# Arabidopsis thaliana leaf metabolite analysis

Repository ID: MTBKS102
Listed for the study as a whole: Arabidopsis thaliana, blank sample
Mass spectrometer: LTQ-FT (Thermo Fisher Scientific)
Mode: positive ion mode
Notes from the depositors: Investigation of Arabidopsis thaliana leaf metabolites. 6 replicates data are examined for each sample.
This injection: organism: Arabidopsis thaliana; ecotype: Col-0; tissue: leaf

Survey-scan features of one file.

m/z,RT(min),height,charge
742.219,34.45,9.1e4,1
235.181,34.50,1.9e5,-
821.323,34.50,5.3e4,1
308.001,34.60,6.8e4,-
457.207,34.65,9.9e4,-
235.181,34.68,2.0e5,1
742.219,34.68,1.2e5,-
710.193,34.69,5.9e4,-
457.207,34.83,1.7e5,-
235.181,34.84,1.7e5,-
495.207,34.86,4.9e4,-
309.999,34.93,4.8e4,-
308.002,35.05,6.4e4,-
309.999,35.09,5.7e4,-
612.192,35.10,4.6e4,-
309.998,35.14,8.9e4,-
308.001,35.14,8.2e4,-
376.038,35.17,1.4e5,1
742.219,35.17,4.9e4,-
235.181,35.24,2.0e5,1
1050.469,35.28,4.5e4,-
496.181,35.31,4.4e4,-
235.181,35.37,2.0e5,-
235.181,35.43,2.1e5,-
308.001,35.45,8.1e4,-
309.999,35.54,4.8e4,-
235.180,35.64,1.9e5,-
235.181,35.80,2.0e5,1
309.998,35.80,7.6e4,-
235.180,35.89,2.0e5,-
376.039,35.92,1.0e5,-
543.207,35.92,4.3e4,-
308.001,35.93,7.5e4,-
308.001,35.98,7.2e4,-
235.181,36.05,1.9e5,1
1119.726,36.17,4.6e4,-
235.181,36.23,1.7e5,-
235.180,36.29,2.2e5,1
309.999,36.37,6.6e4,-
543.207,36.40,7.1e4,-
560.234,36.40,4.6e4,-
235.181,36.45,2.0e5,1
376.039,36.52,1.1e5,-
235.181,36.54,2.1e5,1
309.998,36.54,9.4e4,1
308.001,36.57,9.9e4,-
309.998,36.66,7.2e4,-
378.036,36.69,9.3e4,-
501.269,36.78,9.7e4,1
523.251,36.78,7.1e4,-
309.999,36.78,6.6e4,-
518.296,36.79,4.7e4,-
235.181,36.90,2.1e5,-
810.414,36.90,1.5e5,-
609.281,36.91,1.9e5,-
235.181,36.93,2.1e5,1
308.001,36.93,9.7e4,-
811.418,36.98,6.2e4,-
309.998,37.01,9.4e4,-
1132.547,37.01,5.5e4,1
380.032,37.01,4.5e4,-
235.181,37.20,2.0e5,1
610.284,37.20,6.4e4,-
1132.547,37.26,6.7e4,1
235.180,37.28,2.1e5,-
810.916,37.40,1.3e5,-
235.181,37.48,2.0e5,-
1114.536,37.51,3.4e5,1
309.999,37.57,5.8e4,-
235.180,37.60,2.1e5,-
235.181,37.64,2.1e5,-
1146.563,37.78,8.4e4,1
510.197,37.78,4.9e4,-
235.181,37.82,2.1e5,-
309.998,37.89,8.2e4,-
235.181,37.93,1.6e5,1
1132.547,37.96,4.5e4,-
308.002,38.02,5.9e4,-
396.223,38.05,5.7e4,-
401.178,38.07,4.6e4,-
1147.566,38.08,5.1e4,-
235.181,38.16,1.8e5,-
235.180,38.19,2.0e5,1
308.001,38.32,9.6e4,1
1128.552,38.37,3.3e5,1
1146.563,38.40,7.3e4,1
1114.536,38.43,3.3e5,1
1082.547,38.51,4.8e4,1
1156.547,38.54,1.1e5,1
235.181,38.60,2.1e5,1
1146.563,38.69,6.6e4,-
309.998,38.75,9.6e4,-
1174.559,38.81,6.4e4,1
235.181,38.82,2.1e5,1
349.237,38.82,4.7e4,-
546.327,38.82,4.3e4,-
1142.568,38.84,1.4e5,1
551.283,38.84,5.1e4,1
529.301,38.85,8.1e4,1
235.181,39.05,2.0e5,-
308.001,39.14,8.7e4,-
309.998,39.16,1.0e5,-
551.283,39.19,6.7e4,-
546.327,39.19,6.1e4,-
529.301,39.19,5.9e4,-
1128.552,39.46,1.6e5,1
235.181,39.51,2.2e5,-
378.035,39.51,1.2e5,1
309.999,39.52,7.0e4,-
235.181,39.61,2.1e5,1
1156.547,39.61,5.3e4,-
309.998,39.72,6.8e4,-
1188.573,39.78,6.0e4,-
1156.583,39.82,1.0e5,1
235.181,39.90,2.0e5,1
487.179,39.90,6.2e4,-
482.223,39.91,1.7e5,1
309.998,39.91,8.8e4,-
309.998,40.16,7.6e4,-
235.181,40.17,2.0e5,1
308.001,40.20,6.6e4,-
235.181,40.23,2.0e5,-
235.181,40.46,1.5e5,-
309.999,40.51,6.0e4,-
309.998,40.54,9.7e4,-
308.001,40.54,9.5e4,-
1123.678,40.55,5.9e5,-
235.181,40.61,2.1e5,1
235.180,40.78,2.1e5,-
1125.684,40.81,1.5e5,-
1124.681,40.92,4.3e5,-
1139.648,40.93,4.3e4,-
235.181,41.01,2.0e5,1
308.001,41.14,9.3e4,-
235.180,41.25,2.0e5,-
308.002,41.25,5.1e4,1
309.998,41.28,9.7e4,-
376.038,41.39,1.2e5,-
378.035,41.39,1.0e5,1
309.998,41.40,8.9e4,-
235.181,41.46,1.8e5,1
235.182,41.46,4.5e4,-
309.998,41.72,6.2e4,-
1102.701,41.79,9.1e4,-
376.038,41.81,8.7e4,-
378.035,41.81,8.6e4,-
309.998,41.81,7.6e4,-
810.415,41.83,1.1e5,2
1101.699,41.85,1.4e5,-
235.181,42.21,1.8e5,1
810.414,42.22,1.3e5,-
309.999,42.22,8.0e4,-
235.180,42.24,2.0e5,1
235.181,42.31,1.9e5,-
609.281,42.31,1.5e5,-
309.998,42.31,1.1e5,-
376.038,42.31,9.8e4,-
309.999,42.57,7.5e4,-
826.494,42.59,4.8e4,1
235.180,42.60,1.8e5,1
235.181,42.71,1.7e5,-
376.038,42.77,1.1e5,-
235.181,42.89,1.7e5,1
810.916,42.91,1.0e5,-
308.001,42.92,8.3e4,-
309.999,42.94,7.0e4,-
235.181,43.03,1.7e5,-
271.188,43.06,4.3e4,-
271.189,43.15,5.7e4,1
249.206,43.23,5.2e4,-
271.188,43.24,9.0e4,-
271.188,43.27,8.5e4,-
309.998,43.49,9.9e4,-
378.035,43.50,1.1e5,-
826.495,43.50,5.1e4,1
235.181,43.52,2.0e5,1
831.450,43.52,4.9e4,1
235.181,43.59,1.7e5,-
235.180,43.62,2.0e5,-
1101.696,43.65,1.8e5,-
811.418,43.69,4.7e4,-
376.039,43.72,8.1e4,-
235.181,43.94,1.9e5,1
308.001,43.94,9.7e4,-
308.001,43.97,7.5e4,-
235.181,44.07,1.8e5,1
235.181,44.22,2.0e5,-
235.181,44.28,1.5e5,-
235.180,44.34,1.8e5,1
309.998,44.34,9.7e4,1
235.181,44.45,2.1e5,-
840.510,44.61,5.3e4,1
309.998,44.64,1.0e5,-
845.465,44.64,5.8e4,1
308.001,44.73,9.2e4,-
235.181,44.90,2.0e5,-
376.038,44.90,9.6e4,-
309.998,44.90,9.3e4,-
308.001,44.90,9.2e4,-
235.181,45.12,1.8e5,-
308.001,45.15,7.7e4,-
309.999,45.27,5.8e4,-
309.998,45.33,9.4e4,-
815.455,45.33,6.1e4,1
810.500,45.33,5.1e4,1
235.181,45.34,1.9e5,1
308.001,45.34,8.8e4,-
308.001,45.42,6.1e4,1
308.001,45.47,9.4e4,1
845.465,45.48,5.1e4,1
378.037,45.75,6.1e4,-
308.002,45.79,6.7e4,-
235.181,45.80,2.0e5,-
235.181,45.91,1.7e5,-
235.180,45.94,1.9e5,-
815.455,45.94,7.5e4,-
235.181,46.03,2.0e5,-
235.181,46.11,1.6e5,1
235.181,46.24,1.9e5,1
309.998,46.27,8.2e4,-
308.001,46.30,8.6e4,-
235.180,46.35,1.9e5,-
309.998,46.44,6.7e4,-
309.999,46.53,6.9e4,1
235.181,46.55,2.2e5,-
376.038,46.56,7.3e4,-
235.181,46.65,2.0e5,1
378.036,46.67,5.2e4,1
815.455,46.70,1.2e5,1
376.039,46.74,5.6e4,-
235.180,46.77,1.9e5,-
873.497,46.77,4.9e4,1
308.002,46.93,5.6e4,-
235.181,47.02,2.0e5,1
815.455,47.08,1.4e5,1
235.181,47.14,2.0e5,-
235.180,47.22,2.0e5,-
309.999,47.25,7.4e4,1
308.002,47.49,4.7e4,-
235.181,47.51,2.2e5,-
309.999,47.54,5.9e4,-
235.181,47.60,1.9e5,-
235.181,47.72,2.0e5,1
309.998,47.76,7.5e4,1
235.180,47.78,2.1e5,-
235.181,47.86,2.1e5,1
309.998,47.86,7.8e4,-
308.001,47.96,8.0e4,-
1181.665,47.98,8.8e4,2
792.489,47.99,3.2e5,1
1150.494,47.99,1.1e5,1
1009.636,47.99,8.7e4,1
797.444,48.01,9.0e5,1
613.410,48.01,3.9e5,1
775.463,48.01,2.1e5,1
813.419,48.01,1.2e5,1
1383.736,48.02,8.5e4,1
794.436,48.02,6.7e4,2
1183.170,48.02,4.9e4,-
1182.668,48.04,9.8e4,-
235.181,48.07,1.9e5,-
376.039,48.20,5.4e4,-
235.180,48.22,2.0e5,-
235.180,48.28,2.0e5,-
235.181,48.31,2.1e5,1
308.001,48.40,5.7e4,-
235.181,48.45,2.1e5,-
308.002,48.51,5.3e4,-
235.181,48.55,1.9e5,1
824.516,48.57,5.0e4,1
308.001,48.60,8.5e4,-
309.999,48.61,5.0e4,1
235.181,48.69,2.0e5,1
829.471,48.69,1.7e5,1
235.181,48.80,1.8e5,-
309.999,48.84,6.3e4,1
235.181,48.89,2.1e5,1
308.001,48.93,6.3e4,1
235.181,49.04,1.8e5,-
235.181,49.07,2.2e5,-
857.466,49.22,9.7e4,1
376.040,49.27,4.9e4,-
235.181,49.36,2.1e5,-
308.002,49.36,6.2e4,-
309.998,49.44,8.1e4,-
235.181,49.53,2.0e5,1
857.466,49.59,7.3e4,1
235.181,49.63,2.2e5,1
309.998,49.63,8.1e4,-
308.001,49.65,6.4e4,-
235.181,49.74,2.1e5,-
309.998,49.86,8.0e4,-
235.181,49.92,2.2e5,-
308.001,49.94,9.0e4,1
309.998,50.00,7.5e4,-
308.002,50.06,6.2e4,-
309.998,50.08,8.2e4,-
609.281,50.09,1.0e5,-
810.916,50.09,5.6e4,-
235.181,50.11,2.3e5,-
376.038,50.11,7.9e4,1
235.181,50.21,2.4e5,1
309.998,50.49,7.4e4,-
235.181,50.53,2.2e5,1
308.001,50.58,9.5e4,1
235.181,50.74,1.9e5,-
235.180,50.79,2.2e5,-
309.998,50.87,7.4e4,-
797.517,50.90,5.1e4,-
235.181,51.02,2.3e5,-
877.418,51.11,4.4e4,-
803.494,51.12,9.3e4,1
1411.768,51.12,7.0e4,1
1037.668,51.12,4.6e4,-
820.521,51.14,1.6e5,1
825.476,51.15,3.2e5,1
641.441,51.15,1.2e5,1
1178.525,51.15,4.8e4,1
841.450,51.17,6.4e4,1
308.001,51.26,9.0e4,-
309.998,51.32,7.0e4,-
308.001,51.32,6.9e4,-
309.998,51.38,9.6e4,1
1253.531,51.44,4.3e4,-
309.999,51.52,6.1e4,-
859.488,51.62,4.7e4,-
235.181,51.64,2.4e5,1
236.184,51.64,4.3e4,-
613.483,51.65,1.2e5,1
235.181,51.73,2.6e5,-
309.998,51.76,8.6e4,-
235.181,51.82,2.4e5,1
857.502,51.93,1.4e5,1
235.181,52.00,2.2e5,1
792.562,52.00,1.5e5,1
1383.810,52.00,6.5e4,-
1384.813,52.06,5.2e4,1
309.998,52.09,8.6e4,-
235.180,52.11,2.6e5,-
235.181,52.14,2.5e5,-
235.181,52.19,2.3e5,-
235.180,52.25,2.7e5,-
308.002,52.31,4.5e4,-
885.497,52.32,9.5e4,1
236.184,52.35,5.0e4,-
857.502,52.44,7.3e4,1
797.517,52.46,1.8e5,-
236.184,52.52,4.5e4,-
309.998,52.53,7.8e4,-
798.521,52.59,8.7e4,-
235.181,52.62,2.2e5,1
235.183,52.62,4.9e4,-
235.181,52.72,2.8e5,-
235.181,52.76,2.8e5,-
235.181,52.79,2.9e5,-
308.002,52.79,4.7e4,-
309.998,52.90,7.9e4,-
235.183,52.94,5.3e4,-
235.181,52.99,2.8e5,1
235.181,53.08,2.8e5,-
308.002,53.15,4.9e4,-
235.181,53.18,2.8e5,1
235.180,53.25,2.9e5,1
235.181,53.28,2.6e5,1
308.002,53.32,4.4e4,-
810.916,53.34,4.6e4,-
235.181,53.35,2.7e5,1
309.999,53.53,5.8e4,-
235.181,53.55,2.9e5,-
235.181,53.60,2.9e5,-
235.180,53.70,3.1e5,-
235.183,53.75,4.9e4,-
308.001,53.94,6.9e4,-
235.181,53.99,2.9e5,-
309.998,54.08,7.0e4,-
236.184,54.12,5.1e4,-
235.181,54.21,2.9e5,-
235.183,54.21,5.8e4,-
236.184,54.32,4.6e4,-
309.998,54.35,7.0e4,-
235.181,54.38,2.8e5,-
308.001,54.40,6.3e4,-
235.181,54.43,3.0e5,-
376.038,54.44,5.7e4,-
235.181,54.46,2.7e5,-
236.184,54.52,4.9e4,-
235.181,54.58,3.1e5,-
235.182,54.65,4.7e4,1
235.181,54.84,2.4e5,-
1123.678,54.90,1.3e6,1
271.188,54.93,5.6e4,-
235.181,54.94,2.5e5,1
1124.627,54.94,6.2e4,-
235.181,54.97,2.2e5,1
1139.653,54.97,1.1e5,1
1126.688,54.97,8.8e4,-
271.188,54.97,5.0e4,-
607.265,55.05,5.9e4,1
1101.695,55.05,5.3e4,1
818.413,55.54,8.1e4,2
